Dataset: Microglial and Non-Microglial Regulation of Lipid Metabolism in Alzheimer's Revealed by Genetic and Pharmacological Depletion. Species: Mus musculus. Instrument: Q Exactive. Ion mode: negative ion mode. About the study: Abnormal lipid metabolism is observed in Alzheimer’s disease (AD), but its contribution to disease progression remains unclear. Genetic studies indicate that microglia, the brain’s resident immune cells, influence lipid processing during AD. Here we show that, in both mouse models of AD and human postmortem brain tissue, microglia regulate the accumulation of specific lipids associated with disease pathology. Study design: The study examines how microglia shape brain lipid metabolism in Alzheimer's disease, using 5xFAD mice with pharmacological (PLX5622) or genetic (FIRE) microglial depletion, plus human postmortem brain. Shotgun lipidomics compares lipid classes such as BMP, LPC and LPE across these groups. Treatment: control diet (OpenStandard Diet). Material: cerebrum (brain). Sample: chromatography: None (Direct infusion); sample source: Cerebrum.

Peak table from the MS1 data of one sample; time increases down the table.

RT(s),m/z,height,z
134,973.834,7.0e3,-
134,721.500,6.1e3,-
134,730.545,6.1e3,-
134,982.841,1.0e4,-
134,776.879,7.6e3,-
136,748.523,2.1e4,-
136,900.924,9.5e3,-
136,792.437,8.0e3,-
136,586.329,6.1e3,-
136,574.955,8.4e3,-
136,820.560,7.5e3,-
136,926.869,6.6e3,-
136,784.483,6.0e3,-
136,617.353,5.5e3,-
136,726.883,5.2e3,-
136,961.935,4.5e3,-
139,600.944,1.3e4,-
139,750.498,1.3e4,-
139,757.934,1.2e4,-
139,826.556,1.2e4,-
139,559.470,1.1e4,-
139,736.390,1.0e4,-
139,560.588,9.6e3,-
139,586.862,9.6e3,-
139,646.953,9.3e3,-
139,768.954,7.7e3,-
139,993.924,6.9e3,-
139,982.861,5.8e3,-
140,986.931,1.1e4,-
140,883.923,7.7e3,-
140,775.436,7.6e3,-
140,734.939,1.0e4,-
140,806.930,9.9e3,-
140,833.927,7.6e3,-
140,834.560,7.3e3,-
140,772.984,7.2e3,-
140,585.451,7.2e3,-
140,741.378,6.8e3,-
140,712.438,6.4e3,-
140,671.462,6.4e3,-
140,691.525,4.6e3,-
141,992.417,1.2e4,-
142,765.565,2.1e4,-
142,844.559,1.9e4,1
142,700.525,1.7e4,-
142,844.640,1.6e4,-
142,747.475,1.4e4,-
142,575.442,1.1e4,-
142,836.941,1.1e4,-
142,832.605,1.1e4,-
142,586.494,1.1e4,-
142,942.420,1.0e4,-
142,566.951,9.9e3,-
142,752.011,9.8e3,-
142,860.635,9.4e3,-
142,902.950,9.0e3,-
142,916.851,8.9e3,-
142,868.559,8.6e3,-
142,744.950,8.0e3,-
142,860.589,7.7e3,-
142,725.993,7.5e3,-
142,828.513,7.4e3,-
142,820.560,7.2e3,-
142,893.488,7.0e3,-
142,570.617,6.9e3,-
142,620.863,6.8e3,-
142,867.928,6.1e3,-
142,619.915,2.3e4,-
142,841.930,2.3e4,-
142,628.369,2.3e4,1
142,890.928,2.2e4,-
142,756.934,2.2e4,-
142,624.952,2.2e4,-
142,906.631,2.2e4,1
142,655.440,2.2e4,-
142,737.491,2.2e4,2
142,726.541,2.2e4,1
142,720.516,2.1e4,1
142,983.809,2.1e4,1
142,600.510,2.1e4,1
142,764.521,2.0e4,1
142,862.605,2.0e4,-
142,990.920,2.0e4,-
142,808.511,2.0e4,1
142,878.601,2.0e4,-
142,863.562,2.0e4,-
142,748.483,2.0e4,-
142,840.527,1.9e4,1
142,773.530,1.9e4,1
142,968.940,1.9e4,-
142,940.826,1.9e4,-
142,617.945,1.9e4,-
142,821.513,1.9e4,-
142,770.525,1.8e4,1
142,800.542,1.8e4,-
142,807.930,1.8e4,-
142,667.942,1.7e4,-
142,996.971,1.7e4,-
142,769.499,1.7e4,-
142,962.970,1.7e4,-
142,599.377,1.7e4,-
142,594.960,1.7e4,-
142,780.948,1.7e4,-
142,904.615,1.7e4,3
142,905.619,1.6e4,-
142,749.993,1.6e4,-
142,653.461,1.6e4,-
142,797.529,1.6e4,-
142,613.393,1.6e4,-
142,608.283,1.6e4,-
142,957.920,1.6e4,-
142,909.423,1.6e4,-
142,567.948,1.6e4,-
142,683.470,1.6e4,-
142,742.536,1.6e4,-
142,681.471,1.6e4,-
142,830.531,1.6e4,-
142,956.920,1.6e4,-
142,868.947,1.5e4,-
142,759.433,1.5e4,-
142,692.444,1.5e4,-
142,852.572,1.5e4,-
142,850.927,1.5e4,-
142,910.935,1.5e4,-
142,728.557,1.5e4,-
142,802.557,1.5e4,-
142,697.487,1.4e4,-
142,739.379,1.4e4,-
142,948.859,1.4e4,-
142,642.447,1.4e4,-
142,794.566,1.3e4,-
142,711.364,1.3e4,-
142,684.942,1.3e4,-
142,627.408,1.3e4,-
142,643.552,1.3e4,-
142,893.427,1.3e4,-
142,893.534,1.3e4,-
142,567.533,1.3e4,-
142,810.942,1.3e4,-
142,942.865,1.3e4,-
142,609.451,1.3e4,-
142,650.940,1.3e4,-
142,803.559,1.2e4,-
142,694.954,1.2e4,-
142,758.531,1.2e4,-
142,846.525,1.2e4,-
142,859.426,1.2e4,2
142,723.476,1.2e4,-
142,657.532,1.2e4,-
142,992.861,1.2e4,-
142,826.513,1.2e4,-
142,796.510,1.2e4,-
142,679.357,1.2e4,-
142,685.487,1.2e4,-
142,887.475,1.2e4,-
142,650.401,1.2e4,-
142,862.651,1.2e4,-
142,886.604,1.1e4,1
142,626.443,1.1e4,-
142,826.877,1.1e4,-
142,729.560,1.1e4,-
142,754.572,1.1e4,-
142,724.482,1.1e4,2
142,880.941,1.1e4,-
142,614.396,1.1e4,-
142,723.494,1.0e4,-
142,959.922,1.0e4,-
142,936.838,1.0e4,-
142,792.437,1.0e4,-
142,600.254,1.0e4,-
142,836.575,9.8e3,-
142,623.294,9.7e3,-
142,974.827,9.5e3,-
142,840.931,9.4e3,-
142,721.499,9.3e3,-
142,760.484,9.3e3,2
142,933.919,9.2e3,-
142,737.591,9.0e3,-
142,578.649,9.0e3,-
142,562.585,8.9e3,-
142,736.438,8.9e3,-
142,749.407,8.8e3,-
142,615.336,8.1e3,-
142,858.468,8.0e3,-
142,842.432,7.9e3,-
142,854.494,7.5e3,-
142,782.494,7.4e3,-
142,587.343,6.6e3,-
143,674.941,2.2e4,-
143,843.431,1.9e4,-
143,708.944,1.8e4,-
143,699.493,1.3e4,-
143,716.520,1.2e4,-
143,802.513,9.8e3,-
143,585.471,9.1e3,-
143,796.561,8.6e3,-
143,581.512,8.3e3,-
143,918.944,7.0e3,-
143,559.273,6.9e3,-
143,677.535,5.1e3,-
